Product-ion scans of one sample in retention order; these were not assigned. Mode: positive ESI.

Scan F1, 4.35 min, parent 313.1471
strong (>30%): 214.033 213.058
medium (5-30%): 195.048 231.035 197.064 215.037 163.075 193.086 181.084 167.052 123.081 214.063
weak (<5%): 107.086 165.091 99.044 85.101 95.086 164.083 123.042 137.096

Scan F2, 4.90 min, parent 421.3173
strong (>30%): 377.263
medium (5-30%): 378.266 376.259

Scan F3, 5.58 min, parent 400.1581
strong (>30%): 296.295 252.069 382.148
medium (5-30%): 297.298
weak (<5%): 383.152 193.086

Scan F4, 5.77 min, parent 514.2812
strong (>30%): 219.102 193.087 233.118 263.128
medium (5-30%): 191.071 261.113 220.105 194.090 234.121
weak (<5%): 279.124

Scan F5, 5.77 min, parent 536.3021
strong (>30%): 257.081
medium (5-30%): 299.127 177.091 258.084

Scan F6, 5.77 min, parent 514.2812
strong (>30%): 219.102 193.087 233.118 263.128
medium (5-30%): 191.071 220.105 194.090 234.121 264.132 261.112 71.049

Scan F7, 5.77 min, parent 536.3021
strong (>30%): 257.081
medium (5-30%): 258.085 177.091 299.127 300.131

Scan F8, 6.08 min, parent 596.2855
strong (>30%): 249.112 314.151 177.055 247.097
medium (5-30%): 332.162 248.103 315.157 245.154 208.110 250.116 219.102 290.151 127.039 205.086
weak (<5%): 289.143 227.107 217.122 71.050 271.134

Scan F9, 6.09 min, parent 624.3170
strong (>30%): 314.151 332.162
medium (5-30%): 247.096 245.153 290.153 208.110 248.104 249.111 315.156 307.264 177.055 227.106 333.166 286.157 205.086

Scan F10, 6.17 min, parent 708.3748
strong (>30%): 289.144 247.097
medium (5-30%): 290.149 261.150 245.154
weak (<5%): 314.152 332.161

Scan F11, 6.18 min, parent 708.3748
strong (>30%): 289.144 247.097 290.148
medium (5-30%): 261.149 245.154 248.100

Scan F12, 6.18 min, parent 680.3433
strong (>30%): 289.144 247.097
medium (5-30%): 290.148 261.149
weak (<5%): 245.154

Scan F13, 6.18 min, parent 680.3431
strong (>30%): 289.144 247.097
medium (5-30%): 290.147 261.149 248.100 271.134
weak (<5%): 245.154

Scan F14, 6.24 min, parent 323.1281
strong (>30%): 323.126 281.118 295.134
medium (5-30%): 97.065 99.044 95.086 111.081 107.967 123.081 131.071 296.136 113.060 55.055 253.123 71.049 57.034 226.814 89.060 67.054
weak (<5%): 73.081

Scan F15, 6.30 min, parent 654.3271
strong (>30%): 289.144 193.087
medium (5-30%): 247.097 261.149 290.147 271.133 219.138 177.091 243.139 247.133 235.097

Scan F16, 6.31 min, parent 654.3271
strong (>30%): 289.144 193.087 290.147
medium (5-30%): 247.097 261.149 243.139 219.138 271.133 177.091 194.090 235.096 262.152 247.133 248.100
weak (<5%): 219.102

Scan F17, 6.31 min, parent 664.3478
strong (>30%): 289.144
medium (5-30%): 247.097 261.149 290.147
weak (<5%): 287.128 259.133

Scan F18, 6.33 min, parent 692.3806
strong (>30%): 289.144 316.167
medium (5-30%): 247.097 290.150 261.149 317.171

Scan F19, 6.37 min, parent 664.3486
strong (>30%): 289.144 247.097
medium (5-30%): 290.147 261.149
weak (<5%): 248.100

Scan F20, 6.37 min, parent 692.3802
strong (>30%): 289.144 316.167
medium (5-30%): 247.097 290.147 317.170 261.149
weak (<5%): 248.100

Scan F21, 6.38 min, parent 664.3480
strong (>30%): 289.144 290.147 261.149
medium (5-30%): 125.060 247.096 248.099 291.150 259.134 243.140 262.151 317.139 271.133 258.125 288.134 257.118 205.089 261.076 331.157
weak (<5%): 313.145 273.113 282.299 203.107 615.266 125.068 74.010 390.240 111.109

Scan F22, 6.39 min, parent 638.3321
strong (>30%): 261.148 289.144 184.074 205.086 259.134
medium (5-30%): 217.086 243.139 258.125 257.117 233.154 247.096 331.155 244.145 285.150 219.101 260.136 287.128 299.163 288.133 217.122 271.132 289.111 261.077 229.122 189.091 262.153 245.153 201.092

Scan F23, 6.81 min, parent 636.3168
strong (>30%): 259.133 287.129 245.117 288.172 241.122
medium (5-30%): 209.081 217.122 231.138 289.143 287.163 247.097 191.071 217.087 246.124 260.138 288.133 243.138 189.091 259.169 290.115 247.133 273.114 332.163 261.149 289.178 289.108 273.147 213.128

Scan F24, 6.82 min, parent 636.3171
strong (>30%): 259.133 260.137 288.132 287.128 288.170 245.117 246.121 289.176 241.123 289.139
medium (5-30%): 209.082 242.126 231.138 261.143 191.070 217.087 217.122 287.163 232.142 247.131 210.085 290.146 290.113 248.100 218.126 291.119 247.100 243.137

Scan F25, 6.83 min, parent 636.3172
strong (>30%): 259.133 287.129 245.118 288.172 288.132 260.137
medium (5-30%): 241.123 209.081 231.138 217.122 217.087 289.143 191.071 246.122 289.177 287.163 243.138 247.097 290.115 247.133 273.115 261.150 242.126 259.168 189.091 273.144 333.169 332.164

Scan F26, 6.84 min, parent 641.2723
strong (>30%): 282.087 283.091
medium (5-30%): 311.125 309.147 214.060 310.118
weak (<5%): 312.129 284.096

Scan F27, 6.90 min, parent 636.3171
strong (>30%): 259.133 287.128 288.172 241.123
medium (5-30%): 231.138 245.117 209.081 217.087 217.122 289.143 191.071 247.098 260.138 288.134 273.113 247.132 189.091 243.138 261.149 289.177 259.168 287.162 273.149 271.170 246.123 213.128 97.065 245.080

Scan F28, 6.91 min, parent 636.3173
strong (>30%): 288.172 259.133 289.176 288.132 260.137 287.128 289.141 241.123 209.081
medium (5-30%): 242.126 245.118 261.144 246.121 231.138 217.122 191.071 217.087 247.098 290.180 247.132 290.147 218.126 259.169 243.139 273.113 232.142 273.149 97.065

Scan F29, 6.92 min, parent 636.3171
strong (>30%): 288.172 287.128 259.133 260.137 289.176 241.122
medium (5-30%): 288.133 209.081 245.118 191.071 231.138 217.087 289.143 247.132 273.113 217.122 273.147 259.169 287.163 189.091 246.124 271.169 261.146 243.139 97.065 247.096 218.127 245.080

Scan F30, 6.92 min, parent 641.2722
strong (>30%): 310.118 311.124
medium (5-30%): 309.148 312.129 310.149 214.061 340.961 535.065 180.091 101.913 186.216 59.999

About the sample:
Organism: Homo sapiens
Mass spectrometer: Q Exactive
This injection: method: C18 LC-MS/MS positive mode DDA, Q Exactive; treatment: peroxymonosulfate bleaching; material: tooth crown (enamel and dentin)
Project: phase 3 300 human teeth samples
